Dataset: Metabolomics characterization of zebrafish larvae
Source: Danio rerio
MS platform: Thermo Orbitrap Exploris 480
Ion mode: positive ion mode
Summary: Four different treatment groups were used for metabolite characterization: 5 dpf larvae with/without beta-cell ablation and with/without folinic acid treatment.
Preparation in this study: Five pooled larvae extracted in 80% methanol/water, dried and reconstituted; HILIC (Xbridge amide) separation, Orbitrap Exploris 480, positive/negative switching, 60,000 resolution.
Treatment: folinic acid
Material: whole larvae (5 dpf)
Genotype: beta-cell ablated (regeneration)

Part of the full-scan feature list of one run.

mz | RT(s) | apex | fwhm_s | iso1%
120.081 | 399 | 1.3e6 | 2 | -
196.108 | 399 | 8.0e5 | 6 | 10
238.093 | 400 | 2.2e7 | 8 | 10
260.075 | 401 | 7.8e6 | 9 | 10
232.154 | 402 | 3.7e6 | 5 | 12
166.086 | 403 | 5.5e7 | 7 | 10
120.081 | 403 | 3.5e6 | 7 | 8
276.049 | 403 | 2.1e6 | 8 | 10
182.067 | 403 | 1.3e6 | 5 | 7
303.112 | 404 | 3.3e6 | 5 | 12
132.102 | 404 | 3.6e7 | 3 | -
244.093 | 405 | 1.2e6 | 6 | 10
319.107 | 405 | 7.6e5 | 7 | -
256.114 | 406 | 1.1e6 | 5 | 4
81.045 | 406 | 1.3e6 | 14 | -
132.102 | 408 | 6.7e7 | 5 | 7
86.096 | 408 | 9.5e6 | 7 | 5
229.155 | 408 | 8.7e5 | 15 | -
146.117 | 410 | 4.1e6 | 2 | -
428.124 | 410 | 7.9e5 | 5 | 17
383.138 | 411 | 1.3e6 | 5 | 18
275.160 | 411 | 7.2e5 | 5 | 13
146.118 | 412 | 1.9e7 | 4 | 8
87.044 | 412 | 1.5e6 | 4 | 5
258.109 | 412 | 1.3e6 | 5 | 12
202.180 | 412 | 9.5e5 | 5 | 11
152.057 | 413 | 3.1e6 | 5 | 5
284.099 | 413 | 2.9e6 | 5 | 12
289.116 | 413 | 2.6e6 | 5 | 6
212.103 | 414 | 3.5e6 | 5 | 10
100.112 | 414 | 1.4e6 | 2 | 8
285.145 | 414 | 1.3e6 | 5 | 16
166.072 | 416 | 4.3e6 | 6 | 7
100.112 | 416 | 2.2e6 | 3 | 5
110.071 | 416 | 8.9e5 | 3 | 10
218.139 | 417 | 6.0e6 | 5 | 11
220.069 | 417 | 4.3e6 | 5 | 9
156.077 | 417 | 3.4e6 | 5 | 7
180.077 | 417 | 1.5e6 | 5 | 11
236.043 | 417 | 1.1e6 | 5 | 8
198.087 | 418 | 2.7e8 | 5 | 9
199.085 | 418 | 3.1e6 | 5 | -
165.051 | 418 | 1.6e6 | 40 | -
152.082 | 418 | 1.3e6 | 5 | 9
160.097 | 418 | 8.0e5 | 4 | -
236.078 | 419 | 1.8e6 | 7 | 11
81.045 | 419 | 1.6e6 | 6 | -
240.109 | 419 | 1.4e7 | 5 | 10
254.089 | 419 | 3.8e6 | 7 | 9
315.166 | 419 | 3.4e6 | 5 | 14
262.091 | 419 | 2.2e6 | 5 | 8
238.094 | 419 | 1.7e6 | 5 | 11
181.028 | 420 | 8.1e5 | 50 | -
150.058 | 421 | 1.8e7 | 6 | 5
176.139 | 421 | 2.8e6 | 9 | -
133.032 | 421 | 1.6e6 | 6 | 6
104.053 | 421 | 9.9e5 | 7 | -
118.086 | 422 | 1.5e8 | 7 | 5
140.068 | 422 | 1.3e6 | 6 | 6
352.244 | 422 | 1.1e6 | 3 | 18
235.165 | 423 | 5.6e7 | 5 | 11
257.147 | 423 | 2.1e6 | 5 | 12
81.045 | 423 | 1.3e6 | 3 | -
156.042 | 423 | 1.1e6 | 7 | 6
212.092 | 424 | 7.8e6 | 6 | 10
195.065 | 424 | 1.2e6 | 5 | 10
144.102 | 424 | 7.8e5 | 7 | 8
118.093 | 425 | 7.8e5 | 8 | -
199.091 | 427 | 1.1e7 | 6 | -
261.145 | 427 | 2.7e6 | 5 | 12
199.085 | 427 | 1.4e6 | 5 | -
384.129 | 427 | 8.4e5 | 9 | 19
180.077 | 427 | 7.9e5 | 5 | -
182.081 | 427 | 1.6e8 | 6 | 10
165.055 | 427 | 2.2e7 | 6 | 10
179.005 | 427 | 5.0e6 | 4 | 6
136.076 | 427 | 2.8e6 | 5 | 10
147.044 | 427 | 2.6e6 | 5 | 9
123.044 | 427 | 1.2e6 | 6 | 7
119.049 | 427 | 8.1e5 | 5 | 8
198.099 | 427 | 8.0e5 | 5 | -
307.096 | 428 | 2.1e6 | 5 | 12
150.077 | 428 | 8.3e5 | 5 | -
148.097 | 428 | 7.5e5 | 6 | -
72.081 | 429 | 1.7e6 | 3 | -
77.091 | 429 | 1.2e6 | 2 | -
126.022 | 429 | 1.7e7 | 5 | 2
251.037 | 429 | 1.5e6 | 4 | -
796.172 | 429 | 1.1e6 | 5 | -
160.097 | 429 | 9.8e5 | 5 | 6
243.101 | 430 | 7.7e5 | 4 | -
204.123 | 431 | 4.6e7 | 5 | 10
104.071 | 431 | 1.7e6 | 2 | -
124.100 | 431 | 2.0e7 | 5 | -
72.081 | 431 | 4.7e6 | 5 | 6
77.091 | 431 | 3.4e6 | 5 | -
123.097 | 431 | 1.6e6 | 5 | -
199.044 | 432 | 1.0e6 | 4 | 5
177.062 | 433 | 7.3e6 | 6 | 4
104.071 | 433 | 3.8e6 | 5 | 4
365.133 | 433 | 3.5e6 | 4 | -
165.051 | 433 | 1.1e6 | 7 | -
347.094 | 433 | 7.2e5 | 4 | -
116.071 | 433 | 3.4e7 | 3 | 6
160.133 | 433 | 4.9e6 | 7 | 9
261.145 | 433 | 2.1e6 | 5 | 13
441.234 | 433 | 1.1e6 | 5 | 22
679.345 | 433 | 8.3e5 | 3 | -
363.089 | 435 | 6.4e6 | 5 | -
122.084 | 435 | 5.9e6 | 4 | -
348.070 | 435 | 4.2e6 | 5 | 11
362.085 | 435 | 1.1e6 | 5 | -
70.065 | 435 | 8.9e5 | 6 | 7
396.147 | 435 | 5.5e6 | 4 | -
608.089 | 435 | 3.2e6 | 4 | 19
248.149 | 435 | 1.3e6 | 5 | 12
395.143 | 435 | 1.1e6 | 4 | -
229.155 | 435 | 1.1e6 | 5 | 14
204.087 | 435 | 1.0e6 | 4 | 10
628.137 | 435 | 8.0e5 | 4 | -
214.163 | 435 | 7.7e5 | 5 | -
454.238 | 436 | 1.2e6 | 4 | -
205.101 | 437 | 4.0e6 | 5 | 8
336.067 | 437 | 1.5e6 | 4 | -
261.091 | 437 | 9.1e5 | 4 | -
290.135 | 437 | 1.6e6 | 5 | 14
247.129 | 437 | 1.5e6 | 7 | 12
304.162 | 437 | 1.3e6 | 3 | -
343.098 | 437 | 7.3e5 | 3 | -
321.116 | 438 | 5.9e7 | 5 | 1
320.112 | 438 | 9.5e6 | 5 | -
308.091 | 438 | 6.3e6 | 5 | 12
130.050 | 438 | 3.0e6 | 2 | -
319.109 | 438 | 2.1e6 | 5 | -
241.155 | 438 | 1.6e6 | 5 | 13
107.065 | 438 | 1.4e6 | 2 | -
118.086 | 439 | 3.1e6 | 3 | -
89.055 | 439 | 3.1e6 | 5 | -
532.152 | 439 | 2.9e6 | 5 | 6
148.060 | 439 | 5.4e7 | 5 | 6
130.050 | 439 | 5.0e6 | 4 | 6
404.145 | 439 | 2.7e6 | 5 | 23
84.044 | 439 | 2.1e6 | 3 | 6
102.055 | 439 | 1.8e6 | 5 | 4
152.068 | 439 | 1.6e6 | 5 | -
212.043 | 440 | 1.4e8 | 6 | 4
154.074 | 440 | 1.1e8 | 5 | 0
423.079 | 440 | 1.1e7 | 5 | 9
153.071 | 440 | 9.6e6 | 5 | -
136.064 | 440 | 7.7e6 | 5 | -
107.065 | 440 | 2.5e6 | 4 | -
213.040 | 440 | 1.6e6 | 6 | -
365.110 | 440 | 1.3e6 | 4 | -
634.115 | 440 | 9.1e5 | 5 | 20
359.096 | 440 | 8.0e5 | 4 | -
135.060 | 440 | 8.0e5 | 5 | -
132.077 | 441 | 1.3e6 | 5 | -
322.077 | 441 | 2.8e6 | 6 | 11
726.221 | 441 | 1.3e6 | 4 | -
81.045 | 441 | 1.2e6 | 17 | -
515.186 | 442 | 1.4e7 | 4 | 6
514.182 | 442 | 3.1e6 | 4 | -
114.066 | 442 | 9.5e5 | 27 | -
304.150 | 443 | 3.0e8 | 5 | 0
303.146 | 443 | 5.7e7 | 5 | -
302.143 | 443 | 1.3e7 | 5 | -
607.292 | 443 | 4.1e6 | 4 | -
428.037 | 443 | 4.0e6 | 7 | 12
301.140 | 443 | 2.5e6 | 5 | -
90.055 | 443 | 2.4e6 | 3 | -
606.289 | 443 | 1.7e6 | 4 | -
326.132 | 443 | 1.4e6 | 6 | -
268.128 | 443 | 9.7e5 | 5 | -
200.120 | 443 | 9.3e5 | 5 | -
286.139 | 443 | 1.2e6 | 5 | -
443.056 | 443 | 8.5e5 | 7 | -
134.045 | 444 | 3.5e6 | 5 | -
104.071 | 444 | 2.1e6 | 7 | -
229.118 | 444 | 1.6e6 | 6 | -
219.116 | 444 | 8.3e5 | 7 | -
162.076 | 445 | 3.1e6 | 4 | 6
233.113 | 445 | 1.1e6 | 5 | 9
487.128 | 445 | 9.5e5 | 4 | -
269.073 | 445 | 4.4e6 | 4 | -
192.097 | 445 | 1.2e6 | 5 | -
336.080 | 445 | 1.2e6 | 4 | -
259.156 | 445 | 1.0e6 | 4 | -
772.132 | 445 | 9.3e5 | 4 | -
319.100 | 445 | 7.4e5 | 3 | -
257.141 | 446 | 1.5e7 | 3 | -
692.166 | 446 | 6.4e6 | 4 | 2
664.117 | 446 | 3.7e6 | 4 | 25
691.164 | 446 | 2.8e6 | 4 | -
256.137 | 446 | 2.7e6 | 3 | -
256.082 | 446 | 1.4e6 | 5 | 10
243.026 | 446 | 1.1e6 | 5 | 6
259.129 | 446 | 1.1e6 | 5 | 29
690.160 | 446 | 7.9e5 | 4 | -
110.027 | 447 | 2.6e6 | 3 | -
219.098 | 447 | 9.4e5 | 4 | 8
261.037 | 447 | 8.9e5 | 5 | -
204.134 | 448 | 1.2e7 | 7 | 9
219.134 | 448 | 2.8e6 | 4 | 10
242.122 | 448 | 1.1e6 | 4 | -
176.128 | 448 | 9.1e5 | 5 | 7
203.139 | 448 | 2.5e6 | 5 | 3
161.092 | 448 | 1.3e6 | 4 | 5
225.016 | 448 | 8.7e5 | 4 | -
508.003 | 449 | 1.2e7 | 6 | 12
277.097 | 449 | 2.6e6 | 4 | 10
523.022 | 449 | 1.9e6 | 6 | -
205.082 | 449 | 1.5e6 | 4 | 7
362.156 | 449 | 1.1e6 | 6 | 17
215.139 | 449 | 8.2e5 | 5 | 12
90.055 | 450 | 6.9e6 | 3 | -
613.160 | 450 | 6.4e6 | 4 | 25
639.209 | 450 | 6.2e6 | 4 | -
165.051 | 450 | 2.6e6 | 12 | -
638.206 | 450 | 2.5e6 | 4 | -
626.184 | 450 | 1.6e6 | 5 | 17
529.972 | 450 | 1.5e6 | 4 | 23
637.203 | 450 | 7.7e5 | 3 | -
246.091 | 450 | 7.5e5 | 9 | -
570.999 | 450 | 7.3e5 | 5 | 27
273.048 | 450 | 1.0e6 | 5 | 7
277.139 | 451 | 2.1e6 | 5 | 13
155.081 | 451 | 9.8e5 | 5 | 9
94.062 | 452 | 1.2e7 | 6 | -
90.055 | 452 | 7.4e6 | 3 | 3
132.077 | 452 | 7.6e7 | 6 | 0
162.112 | 452 | 5.8e7 | 6 | 7
169.106 | 452 | 5.8e6 | 4 | -
263.146 | 452 | 4.9e6 | 4 | 8
133.080 | 452 | 3.2e6 | 6 | 8
888.224 | 452 | 9.1e5 | 4 | -
888.301 | 452 | 8.3e5 | 3 | -
133.074 | 452 | 8.1e5 | 5 | 5
181.028 | 452 | 8.0e5 | 14 | -
175.108 | 453 | 5.5e6 | 7 | 7
484.976 | 453 | 1.0e6 | 5 | 14
888.070 | 453 | 8.7e5 | 3 | -
104.071 | 455 | 1.4e6 | 2 | -
289.139 | 456 | 1.6e7 | 5 | 14
142.026 | 456 | 3.1e6 | 7 | 2
245.113 | 456 | 6.7e7 | 5 | 11
90.055 | 456 | 1.8e6 | 5 | -
120.066 | 457 | 7.3e6 | 7 | 4
76.039 | 457 | 2.1e6 | 6 | -
125.076 | 457 | 7.6e5 | 7 | -
104.071 | 458 | 1.4e7 | 5 | 4
229.155 | 458 | 2.0e6 | 5 | 11
87.044 | 458 | 1.9e6 | 3 | 4
86.060 | 458 | 1.6e6 | 4 | 4
109.081 | 458 | 7.5e5 | 4 | -
258.110 | 458 | 6.9e7 | 5 | 9
98.071 | 458 | 3.2e6 | 2 | -
81.045 | 458 | 9.4e5 | 5 | -
280.092 | 458 | 7.4e5 | 5 | 10
184.125 | 459 | 7.7e6 | 5 | -
182.110 | 459 | 2.6e6 | 5 | -
183.122 | 459 | 1.0e6 | 5 | -
84.044 | 460 | 9.4e5 | 2 | -
166.053 | 461 | 9.4e5 | 10 | 8
147.076 | 462 | 6.8e7 | 6 | 6
130.050 | 462 | 1.6e7 | 6 | 5
154.087 | 462 | 8.1e6 | 6 | -
84.044 | 462 | 2.0e6 | 5 | 5
334.118 | 462 | 1.6e6 | 4 | 12
136.064 | 462 | 1.3e6 | 6 | -
427.095 | 462 | 1.3e6 | 4 | 17
184.073 | 462 | 4.1e7 | 8 | 5
98.071 | 462 | 7.3e6 | 3 | -
216.063 | 462 | 3.7e6 | 5 | 5
190.144 | 462 | 2.5e6 | 14 | 10
367.139 | 462 | 1.0e6 | 5 | 9
101.071 | 462 | 7.3e5 | 5 | -
405.209 | 462 | 7.2e5 | 5 | 15
241.155 | 463 | 2.0e6 | 5 | 13
146.118 | 464 | 9.2e6 | 5 | 8
81.045 | 464 | 8.4e5 | 7 | -
106.050 | 465 | 5.6e6 | 3 | 3
257.154 | 465 | 1.2e6 | 5 | -
261.108 | 467 | 1.0e6 | 5 | 12
160.133 | 467 | 7.5e6 | 5 | 9
176.103 | 467 | 2.6e6 | 5 | 6
159.076 | 467 | 8.5e5 | 6 | 9
133.061 | 468 | 4.0e6 | 8 | 4
278.112 | 468 | 1.3e6 | 7 | -
147.022 | 471 | 1.2e6 | 8 | -
98.071 | 472 | 2.5e6 | 6 | -
124.087 | 473 | 8.4e5 | 6 | -
360.150 | 473 | 9.8e5 | 5 | 14
372.190 | 478 | 9.5e5 | 6 | -
276.155 | 479 | 9.4e5 | 6 | 12
104.107 | 481 | 1.9e6 | 2 | -
156.077 | 481 | 1.1e7 | 25 | 7
288.203 | 481 | 1.4e6 | 6 | 13
290.146 | 481 | 9.0e5 | 5 | 10
98.071 | 482 | 2.2e6 | 4 | -
262.140 | 482 | 1.3e6 | 6 | 11
124.087 | 482 | 9.9e5 | 6 | -
104.107 | 485 | 2.0e7 | 4 | -
98.071 | 486 | 2.7e6 | 4 | -
104.107 | 492 | 2.5e7 | 7 | 5
247.111 | 492 | 3.0e6 | 7 | -
98.071 | 493 | 3.4e6 | 10 | -
200.120 | 494 | 6.9e6 | 7 | -
223.075 | 494 | 4.1e6 | 8 | 8
199.117 | 494 | 8.9e5 | 7 | -
274.188 | 496 | 8.5e5 | 6 | 10
124.087 | 499 | 1.6e6 | 6 | -
120.102 | 503 | 1.5e6 | 3 | -
98.071 | 507 | 3.4e6 | 10 | 5
120.102 | 508 | 6.5e6 | 10 | 5
102.091 | 508 | 1.1e6 | 7 | 5
124.087 | 511 | 1.4e6 | 4 | -
244.214 | 513 | 5.0e6 | 10 | -
243.211 | 513 | 1.0e6 | 10 | -
122.081 | 518 | 1.2e6 | 7 | 4
139.132 | 523 | 1.0e7 | 9 | 0
138.129 | 523 | 1.1e6 | 9 | -
136.940 | 543 | 7.1e6 | 2 | -
138.938 | 543 | 1.1e6 | 2 | -
122.925 | 543 | 8.2e5 | 2 | -
94.930 | 543 | 1.9e6 | 4 | -
98.071 | 545 | 9.4e6 | 4 | 4
176.875 | 547 | 9.6e6 | 4 | 1
122.925 | 547 | 4.2e6 | 3 | -
290.884 | 547 | 2.5e6 | 5 | 5
218.943 | 547 | 2.2e6 | 5 | -
94.930 | 547 | 2.2e6 | 3 | -
372.829 | 547 | 1.7e6 | 6 | 5
119.925 | 547 | 1.4e6 | 3 | -
212.852 | 547 | 1.1e6 | 8 | -
136.940 | 548 | 6.4e7 | 10 | 2
332.894 | 549 | 1.0e8 | 5 | 7
234.917 | 549 | 9.9e7 | 6 | 4
430.871 | 549 | 2.6e7 | 5 | 9
528.848 | 549 | 2.4e7 | 4 | 11
626.825 | 549 | 2.0e7 | 4 | 13
318.879 | 549 | 1.5e7 | 6 | 6
220.902 | 549 | 7.4e6 | 7 | 4
514.833 | 549 | 5.2e6 | 4 | 11
724.803 | 549 | 5.2e6 | 3 | 14
612.810 | 549 | 4.9e6 | 4 | 14
416.856 | 549 | 3.9e6 | 6 | 8
124.087 | 549 | 3.6e6 | 7 | 6
316.920 | 549 | 3.1e6 | 6 | 6
336.890 | 549 | 3.0e6 | 6 | 7
822.780 | 549 | 2.5e6 | 4 | 20
630.824 | 549 | 2.0e6 | 4 | 12
532.846 | 549 | 1.8e6 | 5 | 12
710.787 | 549 | 1.6e6 | 4 | 16
238.913 | 549 | 1.5e6 | 7 | 7
414.897 | 549 | 1.4e6 | 6 | 10
434.867 | 549 | 1.3e6 | 5 | 9
304.863 | 549 | 1.0e6 | 6 | -
470.807 | 549 | 9.3e5 | 5 | 7
512.874 | 549 | 9.2e5 | 6 | 12
728.800 | 549 | 8.7e5 | 3 | 13
610.852 | 549 | 8.6e5 | 5 | 13
666.761 | 549 | 8.0e5 | 7 | 18
808.764 | 549 | 8.8e5 | 4 | 27
138.938 | 552 | 9.8e6 | 7 | -
122.925 | 552 | 4.8e6 | 6 | 1
94.930 | 554 | 2.7e6 | 5 | -
332.894 | 555 | 4.9e7 | 4 | 7
176.875 | 555 | 9.3e6 | 4 | -
318.879 | 555 | 8.8e6 | 4 | -
528.848 | 555 | 8.1e6 | 4 | -
626.826 | 555 | 5.5e6 | 3 | 13
530.847 | 555 | 3.4e6 | 4 | -
320.877 | 555 | 2.5e6 | 4 | -
316.920 | 555 | 2.4e6 | 4 | -
290.884 | 555 | 2.2e6 | 4 | -
514.833 | 555 | 2.2e6 | 4 | -
178.873 | 555 | 1.9e6 | 4 | -
724.803 | 555 | 1.6e6 | 4 | -
336.890 | 555 | 1.5e6 | 3 | -
372.829 | 555 | 1.3e6 | 4 | 7
516.831 | 555 | 1.1e6 | 4 | -
414.897 | 555 | 1.1e6 | 4 | -
726.802 | 555 | 9.9e5 | 4 | -
614.810 | 555 | 9.2e5 | 3 | -
212.852 | 555 | 9.0e5 | 6 | -
418.854 | 555 | 7.9e5 | 4 | -
612.810 | 556 | 2.1e6 | 4 | -
136.940 | 558 | 2.3e7 | 4 | -
98.071 | 558 | 3.7e6 | 6 | -
138.938 | 558 | 3.5e6 | 3 | -
124.087 | 558 | 1.4e6 | 4 | -
94.930 | 558 | 2.1e6 | 8 | -
136.940 | 561 | 8.1e6 | 3 | -
138.938 | 561 | 1.2e6 | 3 | -
160.901 | 564 | 1.4e6 | 5 | -
218.943 | 564 | 3.1e6 | 7 | 5
136.940 | 565 | 2.6e6 | 4 | -
300.946 | 565 | 2.1e6 | 8 | 7
144.927 | 565 | 7.1e5 | 3 | -
382.950 | 566 | 8.4e5 | 10 | 10
